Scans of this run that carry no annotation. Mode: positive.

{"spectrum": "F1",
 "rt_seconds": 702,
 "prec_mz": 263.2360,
 "mass_to_charge": [95.0870,97.1021,123.1198,127.1081,132.8558,133.0977,141.1228,165.1605,179.1735,192.8743,194.0965,235.1820,238.8386,238.8770,243.8887,245.1441,245.2245,246.1926,251.9185,252.9135,261.3255,263.2336],
 "h": [0.13,0.11,0.13,0.06,0.08,0.08,0.15,0.09,0.05,0.08,0.15,0.12,0.05,0.09,0.22,0.10,0.11,0.10,0.11,0.10,0.09,1.00]}

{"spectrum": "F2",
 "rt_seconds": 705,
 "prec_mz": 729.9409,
 "mass_to_charge": [126.0539,138.0536,144.0646,184.0726,186.0753,204.0849,205.0921,252.2682,264.2700,265.2720,282.2769,407.1658,548.5442,549.5445,554.5167,566.5438,572.5289,685.4361,686.2441,686.4399,687.4417,727.4838],
 "h": [0.09,0.09,0.15,0.30,0.21,0.88,0.13,0.06,0.60,0.09,0.18,0.24,0.18,0.13,0.27,0.07,0.39,1.00,0.13,0.61,0.16,0.06]}

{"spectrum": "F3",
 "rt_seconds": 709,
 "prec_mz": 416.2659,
 "mass_to_charge": [85.0186,97.0297,99.0490,145.0508,154.9629,216.0118,228.0505,270.2801,355.2038,356.1949,356.2274,388.2565,394.2621,395.7519,396.2556,396.7476,397.1608,397.7463,404.7572,405.2562,405.7619,414.3954],
 "h": [0.15,0.10,0.09,0.15,0.09,0.08,0.08,0.08,0.12,0.07,0.08,0.07,0.08,1.00,0.25,0.10,0.07,0.08,0.64,0.23,0.17,0.09]}

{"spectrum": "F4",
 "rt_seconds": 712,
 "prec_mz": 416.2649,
 "mass_to_charge": [109.0314,123.1125,132.9960,145.0484,156.0311,166.0564,166.9998,169.0522,175.0267,184.0638,190.9074,325.2265,339.1820,382.2478,386.7311,395.7488,396.2488,396.7461,397.2497,399.2897,404.7587,405.7577],
 "h": [0.14,0.13,0.12,0.13,0.13,0.13,0.12,0.13,0.12,0.14,0.15,0.15,0.12,0.22,0.12,1.00,0.28,0.51,0.41,0.15,0.52,0.23]}

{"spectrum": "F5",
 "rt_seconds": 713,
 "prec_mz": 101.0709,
 "mass_to_charge": [98.0082,101.0709],
 "h": [0.07,1.00]}

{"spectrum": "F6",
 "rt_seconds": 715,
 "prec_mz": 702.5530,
 "mass_to_charge": [184.0728,238.2525,250.2528,251.2517,252.2673,262.2540,263.2585,264.2675,265.2710,282.2772,492.4836,504.4751,522.4860,523.4913,540.4885,684.5456,685.5385,698.9603,699.3965,699.4596,699.5134,700.4639],
 "h": [1.00,0.15,0.50,0.16,0.15,0.08,0.10,0.58,0.12,0.15,0.14,0.19,0.59,0.12,0.11,0.62,0.18,0.15,0.08,0.21,0.12,0.08]}

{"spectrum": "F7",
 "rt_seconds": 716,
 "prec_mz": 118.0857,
 "mass_to_charge": [99.9640,118.0863],
 "h": [0.08,1.00]}

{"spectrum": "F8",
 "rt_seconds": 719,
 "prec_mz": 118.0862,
 "mass_to_charge": [103.9548,118.0863],
 "h": [0.09,1.00]}

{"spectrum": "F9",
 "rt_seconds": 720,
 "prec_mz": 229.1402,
 "mass_to_charge": [129.9695,141.9875,166.9881,184.8872,187.9924,204.9935,227.2264,229.1418],
 "h": [0.06,0.11,0.13,0.08,0.18,0.09,0.08,1.00]}

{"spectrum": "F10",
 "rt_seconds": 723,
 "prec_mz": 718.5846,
 "mass_to_charge": [125.0020,184.0731,252.2705,256.2638,264.2705,282.2794,283.2803,300.2896,301.2911,318.2996,520.4779,538.5182,539.5212,540.5300,556.5320,557.5367,558.5419,715.4425,715.4966,715.5348,716.5369,718.5914],
 "h": [0.04,1.00,0.02,0.04,0.08,0.19,0.03,0.18,0.04,0.09,0.03,0.40,0.15,0.02,0.79,0.30,0.08,0.03,0.04,0.05,0.04,0.07]}

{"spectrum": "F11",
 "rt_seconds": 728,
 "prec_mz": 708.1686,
 "mass_to_charge": [184.0745,223.0583,224.0664,225.0447,250.2561,281.0466,298.0807,301.0616,330.2730,355.0778,357.0705,373.0894,447.1149,448.1176,571.4747,572.4807,576.4096,583.3999,705.5604,706.1515,706.4934,708.1703],
 "h": [0.50,0.15,0.18,0.21,0.16,0.15,0.18,0.32,0.15,0.15,0.22,0.24,0.16,0.15,0.73,0.26,0.16,0.17,0.30,0.20,0.48,1.00]}

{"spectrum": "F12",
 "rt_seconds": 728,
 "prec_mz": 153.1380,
 "mass_to_charge": [136.1389,153.1375],
 "h": [0.04,1.00]}

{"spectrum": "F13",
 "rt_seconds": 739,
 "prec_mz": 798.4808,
 "mass_to_charge": [184.0725,252.2641,264.2657,265.2721,266.2751,282.2848,305.0682,358.1914,506.4901,518.5011,536.4913,552.3767,572.4050,590.4261,600.4065,605.3177,738.5341,739.5400,780.4662,781.4731,796.5138,798.4869],
 "h": [1.00,0.19,0.66,0.13,0.11,0.16,0.10,0.11,0.10,0.16,0.09,0.11,0.17,0.13,0.12,0.10,0.09,0.09,0.51,0.31,0.09,0.11]}

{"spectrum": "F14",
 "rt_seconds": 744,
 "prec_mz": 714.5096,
 "mass_to_charge": [95.0862,99.0821,184.0717,237.2211,252.2652,253.2734,264.2656,265.2630,306.2733,507.5062,518.4937,536.4969,537.5040,573.3996,573.4859,574.4959,575.4985,697.3063,698.5571,711.5496,712.4642,714.5123],
 "h": [0.09,0.06,0.65,0.09,0.06,0.06,0.21,0.06,0.06,0.04,0.09,0.08,0.05,0.04,1.00,0.45,0.14,0.05,0.11,0.09,0.08,0.51]}

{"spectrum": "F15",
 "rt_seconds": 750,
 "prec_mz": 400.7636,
 "mass_to_charge": [85.0336,98.9786,146.0076,178.9996,184.0723,191.0124,210.0107,219.0679,231.0709,264.2682,270.1200,356.2376,371.2422,380.2477,380.7570,381.2595,389.2537,389.7565,390.1845,390.2506,391.2445,392.2607],
 "h": [0.12,0.08,0.08,0.12,0.32,0.09,0.08,0.09,0.10,0.09,0.11,0.09,0.18,0.46,0.32,0.20,1.00,0.32,0.09,0.36,0.10,0.13]}

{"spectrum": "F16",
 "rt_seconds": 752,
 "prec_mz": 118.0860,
 "mass_to_charge": [94.9420,118.0880],
 "h": [0.11,1.00]}

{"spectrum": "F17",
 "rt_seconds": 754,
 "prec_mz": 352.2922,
 "mass_to_charge": [86.0962,124.9981,128.9139,135.1132,169.0486,181.0803,183.9381,184.0724,185.0726,239.2289,257.2658,264.2688,265.2690,266.2780,267.1052,285.8130,307.1560,310.8365,327.2123,343.2859,343.7855,344.2515],
 "h": [0.04,0.05,0.07,0.05,0.04,0.03,0.06,1.00,0.04,0.04,0.04,0.58,0.12,0.04,0.03,0.04,0.04,0.03,0.04,0.18,0.14,0.05]}

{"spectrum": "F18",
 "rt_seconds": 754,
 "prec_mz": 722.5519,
 "mass_to_charge": [86.0975,133.0988,146.9818,184.0732,185.0743,299.2627,361.2722,362.2397,520.5191,542.4926,543.4929,544.5004,581.4926,582.5520,585.4811,586.4828,666.4836,667.4875,719.5668,720.3282,720.5759,722.5538],
 "h": [0.10,0.04,0.12,0.29,0.04,0.07,0.14,0.07,0.05,0.59,0.19,0.04,0.05,0.04,0.19,0.07,0.52,0.15,0.08,0.04,0.05,1.00]}

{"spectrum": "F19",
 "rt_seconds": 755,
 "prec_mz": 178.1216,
 "mass_to_charge": [91.0514,119.0496,136.0881,137.1058,155.9353,178.1239],
 "h": [0.06,0.13,0.07,0.07,0.07,1.00]}

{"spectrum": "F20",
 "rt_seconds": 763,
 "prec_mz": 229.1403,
 "mass_to_charge": [108.0845,118.9486,119.9756,129.0735,134.9612,145.9516,161.0066,163.9644,172.0862,181.9721,185.0788,187.8639,188.0965,189.1118,190.1135,190.2187,191.0860,213.1150,229.1434],
 "h": [0.09,0.08,0.11,0.14,0.05,0.08,0.05,0.42,0.10,0.07,0.07,0.08,0.06,0.06,0.08,0.05,0.08,0.07,1.00]}

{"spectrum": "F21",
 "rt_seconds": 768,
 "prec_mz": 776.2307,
 "mass_to_charge": [149.0424,167.0524,184.0722,223.0633,225.0425,281.0504,285.0129,297.0793,299.0596,300.0601,355.0681,356.0692,357.0642,359.0287,371.0994,372.1014,373.0958,429.0872,430.0989,445.1169,446.1158,503.1103],
 "h": [0.12,0.12,1.00,0.31,0.16,0.11,0.16,0.21,0.45,0.17,0.69,0.24,0.13,0.24,0.75,0.17,0.11,0.30,0.11,0.24,0.14,0.11]}

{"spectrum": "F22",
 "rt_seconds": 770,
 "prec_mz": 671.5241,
 "mass_to_charge": [87.0444,125.0856,142.0177,234.1564,236.1697,263.1610,277.2139,321.2560,325.2501,347.0469,480.2874,575.5076,606.6059,627.4131,668.5037,669.4200,669.5080,669.6603,669.9175,669.9477,669.9680,671.5250],
 "h": [0.04,0.03,0.03,0.03,0.03,0.07,0.04,0.03,0.03,0.03,0.03,0.03,0.03,0.03,0.05,0.11,0.20,0.05,0.03,0.03,0.04,1.00]}

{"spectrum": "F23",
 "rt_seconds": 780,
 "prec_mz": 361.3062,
 "mass_to_charge": [85.0999,177.1729,190.9005,236.2133,291.2258,291.9470,319.2244,346.0878,359.1699,359.2416,361.3030],
 "h": [0.09,0.04,0.09,0.08,0.09,0.05,0.10,0.07,0.14,0.05,1.00]}

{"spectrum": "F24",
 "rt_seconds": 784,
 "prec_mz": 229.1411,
 "mass_to_charge": [128.9644,129.9664,142.9887,145.9545,188.8985,199.1207,211.1222,213.1188,229.1388],
 "h": [0.11,0.09,0.05,0.06,0.09,0.07,0.15,0.05,1.00]}

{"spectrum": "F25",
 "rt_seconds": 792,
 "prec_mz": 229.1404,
 "mass_to_charge": [145.9518,161.9804,187.9749,229.1394],
 "h": [0.09,0.05,0.08,1.00]}

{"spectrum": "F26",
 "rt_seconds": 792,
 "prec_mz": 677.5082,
 "mass_to_charge": [133.1047,141.1254,177.1625,188.9841,194.1210,261.2155,278.2741,306.3162,309.3120,315.1499,348.2595,401.2606,417.2894,435.2845,590.4711,622.4531,673.5677,674.5392,675.5385,675.5970,675.7241,677.5107],
 "h": [0.06,0.04,0.04,0.04,0.04,0.04,0.04,0.05,0.04,0.04,0.04,0.06,0.05,0.08,0.08,0.04,0.09,0.48,0.15,0.11,0.05,1.00]}

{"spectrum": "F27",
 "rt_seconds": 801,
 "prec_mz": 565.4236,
 "mass_to_charge": [161.1359,173.0926,174.0914,257.1562,258.1568,259.1623,282.2837,308.2661,309.3419,327.3385,330.2527,331.2465,405.3868,537.4263,545.4952,548.5141,562.4622,562.5170,563.3376,563.3917,563.4480,565.4235],
 "h": [0.02,0.25,0.03,0.03,0.13,0.07,0.10,0.02,0.02,0.04,0.20,0.09,0.05,0.03,0.02,0.02,0.04,0.03,0.03,0.03,0.02,1.00]}

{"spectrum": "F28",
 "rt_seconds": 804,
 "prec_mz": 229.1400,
 "mass_to_charge": [119.9751,129.9729,163.9635,183.9733,186.9834,188.9717,190.0992,211.0865,211.1239,229.1385],
 "h": [0.08,0.16,0.12,0.07,0.17,0.05,0.06,0.05,0.06,1.00]}

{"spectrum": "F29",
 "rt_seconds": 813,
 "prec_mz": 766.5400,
 "mass_to_charge": [95.0868,101.0722,121.1005,135.1145,145.0668,164.0081,184.0725,339.2869,340.2999,362.2658,623.5019,625.5165,626.4679,626.5199,695.4367,699.8037,717.4593,759.9476,763.0188,763.5016,764.5209,766.5456],
 "h": [0.12,0.11,0.12,0.10,0.11,0.09,0.84,0.45,0.12,0.10,0.12,1.00,0.11,0.60,0.10,0.09,0.10,0.11,0.26,0.15,0.12,0.95]}

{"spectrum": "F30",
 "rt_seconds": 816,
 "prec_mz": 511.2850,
 "mass_to_charge": [142.9380,144.9330,147.1240,163.1471,201.0848,237.2176,254.1395,254.9692,321.1235,335.2275,367.2078,424.4316,441.3284,445.2844,463.3672,481.8204,508.2585,508.3429,509.2297],
 "h": [1.00,0.05,0.05,0.03,0.04,0.03,0.03,0.03,0.02,0.03,0.04,0.03,0.02,0.03,0.02,0.03,0.03,0.04,0.02]}

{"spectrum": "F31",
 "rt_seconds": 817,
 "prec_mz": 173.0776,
 "mass_to_charge": [130.0574,173.0796],
 "h": [0.13,1.00]}

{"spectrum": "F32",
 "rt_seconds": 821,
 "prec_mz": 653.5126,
 "mass_to_charge": [176.1093,194.1194,240.9379,241.2004,259.2519,275.1563,282.3005,287.1577,301.1797,307.2584,310.3119,344.2360,345.2329,346.2520,347.2515,407.2815,458.0152,615.5529,650.4627,651.3528,651.4955,653.5112],
 "h": [0.03,0.03,0.04,0.03,0.03,0.04,0.03,0.05,0.03,0.05,0.03,0.08,0.03,0.15,0.05,0.03,0.04,0.03,0.05,0.04,0.36,1.00]}

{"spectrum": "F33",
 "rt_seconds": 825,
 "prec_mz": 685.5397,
 "mass_to_charge": [101.0718,102.0754,102.1283,115.9639,124.0918,149.1339,261.2179,267.2118,268.9922,269.1865,285.2219,337.2719,375.2849,405.3742,445.3634,475.3098,545.4148,549.4846,550.4183,586.4426,683.5153,685.5377],
 "h": [0.60,0.04,0.05,0.03,0.04,0.03,0.03,0.05,0.03,0.04,0.03,0.03,0.03,0.04,0.04,0.03,0.05,0.03,0.04,0.06,0.12,1.00]}

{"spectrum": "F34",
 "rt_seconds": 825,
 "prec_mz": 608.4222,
 "mass_to_charge": [140.1131,236.9550,263.1635,299.3068,307.2643,330.2594,342.2873,443.3597,490.2592,499.3018,499.4104,524.4433,544.5010,588.0446,592.4969,605.3408,605.3860,605.4519,605.5096,606.3983,606.4966,608.4192],
 "h": [0.02,0.03,0.02,0.02,0.02,0.03,0.01,0.02,0.02,0.03,0.02,0.02,0.01,0.02,0.01,0.02,0.02,0.03,0.01,0.02,0.02,1.00]}

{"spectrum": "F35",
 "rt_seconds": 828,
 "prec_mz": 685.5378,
 "mass_to_charge": [101.0696,102.0733,120.9640,153.0195,211.1122,222.1000,222.2237,260.1877,367.6783,385.2741,399.2029,445.3660,498.3104,507.2871,545.4294,546.4432,560.5130,631.5028,682.4420,682.5611,683.5256,685.5383],
 "h": [0.07,0.03,0.02,0.03,0.02,0.03,0.03,0.03,0.03,0.02,0.02,0.03,0.02,0.02,0.04,0.04,0.03,0.04,0.02,0.03,0.15,1.00]}

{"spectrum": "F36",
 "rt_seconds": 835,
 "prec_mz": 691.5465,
 "mass_to_charge": [117.0873,127.1269,153.1334,214.2504,239.2260,243.0959,251.1697,271.2234,329.8710,339.2509,395.3368,453.3839,550.4913,575.4587,631.4729,654.5154,687.5481,688.5600,689.4339,689.5026,689.5740,691.5495],
 "h": [0.04,0.04,0.04,0.03,0.04,0.05,0.04,0.04,0.04,0.04,0.04,0.05,0.07,0.04,0.07,0.04,0.07,0.06,0.04,0.06,0.14,1.00]}

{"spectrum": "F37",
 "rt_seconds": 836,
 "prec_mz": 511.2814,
 "mass_to_charge": [142.9372,144.9330,160.9475,256.2249,309.2010,349.1360,352.9987,359.2322,367.2104,370.3282,399.2409,413.2706,432.9328,458.0698,508.3428,509.2935,509.3511,511.2794],
 "h": [1.00,0.05,0.20,0.05,0.05,0.05,0.12,0.06,0.05,0.04,0.09,0.05,0.04,0.06,0.06,0.14,0.06,0.38]}

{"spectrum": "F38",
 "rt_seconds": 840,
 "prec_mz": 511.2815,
 "mass_to_charge": [125.1269,126.1314,142.9379,144.9451,151.1103,160.9467,199.1437,237.1344,253.2447,269.2521,294.7133,296.3295,342.1754,367.2820,375.0769,401.2461,474.4684,491.4881,508.3347,509.2437,511.2860],
 "h": [0.02,0.04,1.00,0.03,0.05,0.03,0.04,0.03,0.02,0.04,0.02,0.06,0.03,0.02,0.03,0.02,0.03,0.04,0.10,0.02,0.34]}

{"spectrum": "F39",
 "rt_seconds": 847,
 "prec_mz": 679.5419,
 "mass_to_charge": [164.9213,193.1099,194.1193,264.8333,307.2581,318.0730,346.2539,537.4855,538.4941,613.3939,613.4789,614.4758,635.4330,675.4832,676.4960,676.5425,676.5934,677.3678,677.4616,677.4986,677.5662,679.5473],
 "h": [0.03,0.03,0.03,0.03,0.04,0.03,0.03,0.19,0.04,0.03,0.10,0.06,0.03,0.04,0.05,0.05,0.05,0.06,0.03,0.06,0.07,1.00]}

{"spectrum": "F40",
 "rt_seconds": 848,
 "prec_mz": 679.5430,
 "mass_to_charge": [142.9412,179.0962,185.0787,239.1335,307.2596,339.2484,374.2841,425.4058,535.4835,537.4855,538.4922,608.5552,608.5805,613.4769,614.4890,615.4822,633.1503,674.5599,676.5850,677.4158,677.4985,679.5480],
 "h": [0.01,0.01,0.01,0.02,0.01,0.02,0.01,0.01,0.02,0.09,0.02,0.01,0.01,0.10,0.02,0.01,0.01,0.02,0.04,0.07,0.03,1.00]}

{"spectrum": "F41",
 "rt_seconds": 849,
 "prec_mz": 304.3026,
 "mass_to_charge": [139.9411,212.2316,225.1069,230.8788,238.1241,258.9966,275.0601,285.0737,302.2957,304.2986],
 "h": [0.07,0.28,0.11,0.08,0.10,0.07,0.09,0.10,0.08,1.00]}

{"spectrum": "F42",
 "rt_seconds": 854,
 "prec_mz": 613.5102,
 "mass_to_charge": [121.1018,133.1034,155.1804,173.1265,175.1397,181.0953,201.1571,216.1844,312.3221,341.2396,357.2275,357.2802,369.2849,391.3344,518.4872,565.5782,574.5029,610.4867,610.8999,611.4992,611.5912,613.5159],
 "h": [0.14,0.10,0.08,0.10,0.09,0.08,0.14,0.13,0.12,0.12,0.09,0.27,0.08,0.09,0.08,0.14,0.08,0.31,0.10,0.71,0.09,1.00]}

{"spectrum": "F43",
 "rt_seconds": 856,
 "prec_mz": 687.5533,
 "mass_to_charge": [101.0694,130.0675,175.1586,185.0781,203.1790,352.6617,357.1583,384.2610,417.2275,423.3298,454.3025,518.2772,526.8460,536.1035,564.3728,566.4530,670.5699,684.5354,685.3611,685.4631,685.5388,687.5532],
 "h": [0.03,0.05,0.03,0.03,0.04,0.03,0.03,0.02,0.03,0.02,0.03,0.03,0.03,0.02,0.03,0.02,0.02,0.04,0.04,0.05,0.22,1.00]}

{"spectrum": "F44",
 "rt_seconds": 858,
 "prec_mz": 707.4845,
 "mass_to_charge": [117.0598,125.1335,184.0728,185.0751,280.2784,284.1958,307.2540,359.2575,496.4170,563.5024,564.4999,639.4946,639.5728,640.4157,640.5048,641.5154,642.4843,703.5657,704.5628,704.9691,705.4644,705.5590],
 "h": [0.03,0.04,0.57,0.08,0.03,0.04,0.03,0.04,0.04,0.03,0.05,1.00,0.05,0.09,0.32,0.07,0.04,0.04,0.13,0.04,0.04,0.13]}

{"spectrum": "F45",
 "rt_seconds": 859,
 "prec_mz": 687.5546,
 "mass_to_charge": [166.9046,221.1217,225.0437,295.0962,377.2184,445.3747,531.3939,533.8862,551.0471,559.4777,587.4525,627.4882,645.4468,645.9872,655.5124,667.5930,684.5016,684.5403,684.5764,684.8903,685.5372,687.5544],
 "h": [0.02,0.03,0.03,0.05,0.03,0.03,0.03,0.04,0.04,0.02,0.04,0.03,0.02,0.04,0.03,0.02,0.02,0.04,0.06,0.03,0.17,1.00]}

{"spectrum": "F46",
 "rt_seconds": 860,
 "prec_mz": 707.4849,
 "mass_to_charge": [91.0561,121.1039,184.0681,185.0823,186.0756,203.0178,308.2982,429.2948,490.4388,563.5200,563.6535,639.4193,639.5021,640.5020,641.5168,682.4617,704.4814,704.5853,704.7177,705.4669,705.5338,705.6158],
 "h": [0.04,0.06,0.09,0.08,0.05,0.06,0.07,0.04,0.05,0.06,0.06,0.07,1.00,0.31,0.05,0.04,0.04,0.19,0.05,0.09,0.17,0.06]}

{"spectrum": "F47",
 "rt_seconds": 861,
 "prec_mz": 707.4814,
 "mass_to_charge": [90.9774,95.0873,97.0733,126.0003,141.1011,184.0697,306.2466,327.2887,359.2498,553.5670,563.4953,639.4124,639.4906,640.0614,640.4079,640.4966,675.4357,704.3591,704.5262,704.5673,705.5001,705.5355],
 "h": [0.05,0.10,0.06,0.04,0.06,0.39,0.04,0.06,0.05,0.04,0.05,0.09,1.00,0.04,0.06,0.46,0.05,0.05,0.07,0.14,0.09,0.09]}

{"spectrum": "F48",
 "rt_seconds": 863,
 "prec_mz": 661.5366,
 "mass_to_charge": [117.0904,228.8129,245.1677,263.1613,273.1630,306.1886,331.2046,335.2145,350.2737,352.2398,366.3193,418.2894,421.3623,496.3279,524.3995,561.3643,573.5175,587.5070,657.5330,658.5477,659.5452,661.5381],
 "h": [0.07,0.05,0.04,0.23,0.03,0.04,0.03,0.03,0.03,0.03,0.03,0.03,0.10,0.03,0.03,0.03,0.04,0.04,0.09,0.63,0.22,1.00]}

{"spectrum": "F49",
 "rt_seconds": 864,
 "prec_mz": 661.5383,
 "mass_to_charge": [95.0867,123.1173,149.0969,185.0342,193.1278,195.1415,200.1204,263.1589,264.1670,309.1870,334.8096,342.2246,355.2416,380.7419,421.3644,422.3552,438.2987,505.3336,657.5397,658.5414,659.5479,661.5360],
 "h": [0.03,0.03,0.03,0.03,0.03,0.03,0.03,0.11,0.03,0.03,0.04,0.03,0.03,0.03,0.07,0.03,0.03,0.03,0.09,0.61,0.16,1.00]}

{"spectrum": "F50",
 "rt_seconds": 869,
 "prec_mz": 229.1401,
 "mass_to_charge": [148.0888,163.9637,181.9747,183.9651,186.9890,190.0929,199.0826,211.1335,214.1224,229.1394],
 "h": [0.03,0.07,0.05,0.07,0.07,0.05,0.06,0.04,0.05,1.00]}

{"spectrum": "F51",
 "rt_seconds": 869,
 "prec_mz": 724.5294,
 "mass_to_charge": [95.0889,146.9805,164.0099,184.0730,239.1639,330.2768,361.2739,362.2849,364.2620,542.4894,563.5081,583.5049,584.5290,656.5193,657.4936,665.5029,666.4794,667.4954,685.4265,721.5244,722.4901,724.5309],
 "h": [0.12,0.20,0.33,0.10,0.11,0.10,1.00,0.14,0.34,0.45,0.16,0.14,0.12,0.13,0.15,0.13,0.45,0.17,0.11,0.19,0.30,0.70]}

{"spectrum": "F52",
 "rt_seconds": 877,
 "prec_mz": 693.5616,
 "mass_to_charge": [101.0729,126.1005,216.9243,226.9509,317.0686,325.2186,353.2640,363.2877,383.1518,402.9301,430.9195,460.9976,490.9050,496.1040,633.4777,655.4736,689.5581,689.8788,690.5605,691.4654,691.5461,693.5631],
 "h": [0.02,0.01,0.01,0.02,0.01,0.01,0.01,0.02,0.01,0.01,0.01,0.01,0.01,0.01,0.01,0.01,0.02,0.01,0.03,0.01,0.02,1.00]}

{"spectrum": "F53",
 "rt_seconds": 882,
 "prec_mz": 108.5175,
 "mass_to_charge": [77.9959,87.0054,88.0036,89.9544,95.0122,96.0108,96.9829,97.0109,98.0137,98.9502,106.9105],
 "h": [0.14,1.00,0.24,0.11,0.09,0.45,0.13,0.11,0.55,0.12,0.15]}

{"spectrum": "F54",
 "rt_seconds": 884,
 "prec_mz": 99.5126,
 "mass_to_charge": [74.9364,77.9996,79.0005,79.9982,81.9031,87.0046,88.0058,89.0038,90.9506,91.9463,92.9456,96.0092,97.0104,98.0065],
 "h": [0.02,0.19,0.07,0.03,0.03,1.00,0.44,0.09,0.02,0.02,0.03,0.43,0.77,0.19]}

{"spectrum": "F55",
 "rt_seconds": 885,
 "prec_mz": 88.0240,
 "mass_to_charge": [78.0006,83.9960,86.0074,86.0503],
 "h": [0.20,0.19,1.00,0.15]}

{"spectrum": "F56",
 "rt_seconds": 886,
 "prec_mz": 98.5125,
 "mass_to_charge": [77.0216,77.9990,79.0216,86.0065,87.0047,87.0647,88.0044,88.0270,89.9530,90.9501,91.0311,93.0060,95.0131,96.0108,97.0100],
 "h": [0.02,0.13,0.02,0.08,1.00,0.02,0.07,0.02,0.02,0.06,0.03,0.02,0.05,0.62,0.16]}

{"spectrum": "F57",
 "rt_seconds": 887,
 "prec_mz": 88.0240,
 "mass_to_charge": [74.9401,77.9993,82.9999,86.0082,86.0280],
 "h": [0.14,0.52,0.10,1.00,0.16]}

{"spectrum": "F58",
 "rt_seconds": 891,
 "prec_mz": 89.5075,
 "mass_to_charge": [77.0038,77.9995,86.0071,87.0051,88.0054],
 "h": [0.02,0.15,0.11,1.00,0.01]}

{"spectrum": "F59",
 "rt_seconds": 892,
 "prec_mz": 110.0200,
 "mass_to_charge": [78.0000,82.9970,86.0075,87.0049,88.0060,90.0114,90.9499,95.0128,96.0100,97.0111,98.0158,99.0132,99.9474,105.0123,107.0173,110.0200],
 "h": [0.19,0.05,0.10,1.00,0.02,0.01,0.02,0.06,0.46,0.03,0.07,0.35,0.07,0.02,0.01,0.03]}

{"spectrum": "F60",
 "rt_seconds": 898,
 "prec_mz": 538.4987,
 "mass_to_charge": [296.8926,337.1792,350.8146,386.4719,388.7635,391.1306,395.4859,395.7716,404.4904,416.0105,428.4032,453.9395,474.8543,475.0997,498.4995,500.9929,510.0001,510.5256,516.0916,519.0106,523.6688,528.0270],
 "h": [0.26,0.15,0.20,0.30,0.17,0.17,0.17,0.16,0.17,0.18,0.16,0.21,0.17,0.21,0.20,0.22,1.00,0.24,0.19,0.59,0.19,0.18]}

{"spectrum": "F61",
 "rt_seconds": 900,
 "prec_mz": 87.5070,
 "mass_to_charge": [78.0006,78.9999,81.9380,82.9979],
 "h": [0.56,0.73,1.00,0.62]}

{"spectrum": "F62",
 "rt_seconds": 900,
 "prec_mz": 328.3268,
 "mass_to_charge": [156.8659,179.8844,180.8883,190.8741,196.8790,198.8778,199.8707,208.8831,219.8724,226.8913,244.9078,246.8652,254.8904,257.2442,262.8716,262.9162,264.8714,280.8886,282.8352,282.8826,285.2775,311.2907],
 "h": [0.10,0.11,0.31,0.22,0.11,0.14,0.10,0.18,0.13,0.12,0.10,0.38,0.17,0.11,0.21,0.11,0.43,0.19,0.10,1.00,0.18,0.12]}

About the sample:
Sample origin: Mus musculus
MS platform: maXis
This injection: health: NASH, obesity; extract: ethanol-water (9:1); material: feces; antibiotics: none; strain: C57Bl/6; time: 6 months; method: reverse phase C18, ESI positive, maXis Impact HD; treatment: high-fat diet; genotype: wild type
Title: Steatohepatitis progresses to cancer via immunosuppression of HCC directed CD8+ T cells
